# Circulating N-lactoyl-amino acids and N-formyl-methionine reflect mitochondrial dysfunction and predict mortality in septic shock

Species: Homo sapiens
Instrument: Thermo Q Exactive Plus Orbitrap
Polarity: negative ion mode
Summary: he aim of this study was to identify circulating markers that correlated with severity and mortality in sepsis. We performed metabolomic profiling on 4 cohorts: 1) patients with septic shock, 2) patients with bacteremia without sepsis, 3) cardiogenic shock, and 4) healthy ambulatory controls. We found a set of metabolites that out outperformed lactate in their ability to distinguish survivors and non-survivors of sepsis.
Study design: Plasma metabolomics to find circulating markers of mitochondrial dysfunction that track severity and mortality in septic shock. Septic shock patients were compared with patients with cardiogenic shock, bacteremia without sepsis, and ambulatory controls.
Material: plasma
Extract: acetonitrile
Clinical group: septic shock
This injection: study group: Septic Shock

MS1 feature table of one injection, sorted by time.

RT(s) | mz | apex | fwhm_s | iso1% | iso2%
200 | 229.039 | 3.4e5 | 10 | - | -
200 | 339.109 | 3.2e5 | 8 | - | -
200 | 219.024 | 2.8e5 | 9 | - | -
200 | 110.899 | 2.6e5 | 46 | - | -
200 | 92.051 | 2.5e5 | 10 | - | -
200 | 307.119 | 2.5e5 | 14 | - | -
200 | 385.151 | 2.5e5 | 15 | - | -
200 | 238.109 | 2.4e5 | 19 | - | -
200 | 149.025 | 2.3e5 | 10 | - | -
200 | 212.839 | 2.1e5 | 12 | - | -
200 | 279.111 | 2.0e5 | 8 | - | -
200 | 268.028 | 2.0e5 | 14 | - | -
200 | 173.046 | 1.9e5 | 13 | - | -
200 | 405.213 | 1.8e5 | 12 | - | -
200 | 377.218 | 1.8e5 | 13 | - | -
200 | 411.203 | 1.7e5 | 13 | - | -
200 | 173.020 | 1.6e5 | 12 | - | -
200 | 519.130 | 1.6e5 | 9 | - | -
200 | 231.028 | 1.6e5 | 15 | - | -
200 | 231.087 | 1.5e5 | 15 | - | -
200 | 211.049 | 1.5e5 | 5 | - | -
200 | 265.075 | 1.5e5 | 46 | - | -
200 | 326.760 | 1.4e5 | 12 | - | -
200 | 286.772 | 1.4e5 | 14 | - | -
200 | 221.030 | 1.3e5 | 14 | - | -
200 | 272.795 | 1.3e5 | 12 | - | -
200 | 225.065 | 1.3e5 | 8 | - | -
200 | 231.036 | 1.3e5 | 9 | - | -
200 | 167.108 | 1.3e5 | 13 | - | -
200 | 240.028 | 1.2e5 | 14 | - | -
200 | 298.043 | 1.1e5 | 10 | - | -
200 | 130.957 | 1.1e5 | 17 | - | -
200 | 197.082 | 1.0e5 | 6 | - | -
200 | 194.059 | 1.0e5 | 5 | - | -
200 | 226.816 | 9.8e4 | 13 | - | -
200 | 249.065 | 9.8e4 | 12 | - | -
200 | 342.734 | 9.6e4 | 13 | - | -
200 | 275.036 | 9.4e4 | 15 | - | -
200 | 260.114 | 9.0e4 | 14 | - | -
200 | 253.145 | 8.8e4 | 8 | - | -
200 | 309.100 | 8.6e4 | 19 | - | -
200 | 180.067 | 8.4e4 | 16 | - | -
200 | 166.033 | 8.2e4 | 10 | - | -
200 | 90.010 | 8.1e4 | 40 | - | -
200 | 186.077 | 7.9e4 | 10 | - | -
200 | 194.016 | 7.7e4 | 20 | - | -
200 | 221.039 | 7.3e4 | 14 | - | -
200 | 347.171 | 7.0e4 | 10 | - | -
201 | 135.045 | 8.0e5 | 10 | - | -
201 | 164.058 | 7.4e5 | 9 | - | -
201 | 184.007 | 7.0e5 | 12 | - | -
201 | 163.040 | 6.8e5 | 13 | - | -
201 | 195.103 | 5.7e5 | 14 | - | -
201 | 277.096 | 5.0e5 | 7 | - | -
201 | 201.035 | 4.6e5 | 7 | - | -
201 | 188.093 | 4.4e5 | 15 | - | -
201 | 158.082 | 4.0e5 | 12 | - | -
201 | 327.145 | 3.9e5 | 17 | - | -
201 | 108.902 | 3.6e5 | 27 | - | -
201 | 94.030 | 3.5e5 | 8 | - | -
201 | 220.971 | 3.4e5 | 10 | - | -
201 | 273.008 | 3.2e5 | 10 | - | -
201 | 249.034 | 3.2e5 | 7 | - | -
201 | 213.017 | 3.1e5 | 17 | - | -
201 | 172.098 | 3.0e5 | 10 | - | -
201 | 208.845 | 2.8e5 | 14 | - | -
201 | 374.082 | 2.7e5 | 16 | - | -
201 | 261.088 | 2.4e5 | 8 | - | -
201 | 387.166 | 2.4e5 | 16 | - | -
201 | 167.002 | 2.3e5 | 19 | - | -
201 | 386.065 | 2.3e5 | 14 | - | -
201 | 293.176 | 2.2e5 | 14 | - | -
201 | 250.072 | 2.2e5 | 10 | - | -
201 | 173.004 | 2.1e5 | 8 | - | -
201 | 285.011 | 2.0e5 | 5 | - | -
201 | 200.035 | 1.9e5 | 7 | - | -
201 | 249.088 | 1.9e5 | 9 | - | -
201 | 242.997 | 1.9e5 | 10 | - | -
201 | 259.059 | 1.9e5 | 7 | - | -
201 | 363.076 | 1.8e5 | 13 | - | -
201 | 93.002 | 1.8e5 | 9 | - | -
201 | 256.133 | 1.7e5 | 19 | - | -
201 | 383.135 | 1.6e5 | 12 | - | -
201 | 185.059 | 1.6e5 | 7 | - | -
201 | 213.077 | 1.6e5 | 16 | - | -
201 | 291.018 | 1.6e5 | 9 | - | -
201 | 217.065 | 1.5e5 | 15 | - | -
201 | 330.092 | 1.5e5 | 17 | - | -
201 | 179.038 | 1.4e5 | 54 | - | -
201 | 132.868 | 1.4e5 | 33 | - | -
201 | 173.057 | 1.3e5 | 14 | - | -
201 | 324.763 | 1.2e5 | 5 | - | -
201 | 375.085 | 1.2e5 | 8 | - | -
201 | 343.995 | 1.2e5 | 20 | - | -
201 | 222.968 | 1.1e5 | 12 | - | -
201 | 340.103 | 1.1e5 | 21 | - | -
201 | 329.070 | 1.0e5 | 10 | - | -
201 | 464.088 | 1.0e5 | 7 | - | -
201 | 445.208 | 9.9e4 | 9 | - | -
201 | 327.109 | 9.9e4 | 20 | - | -
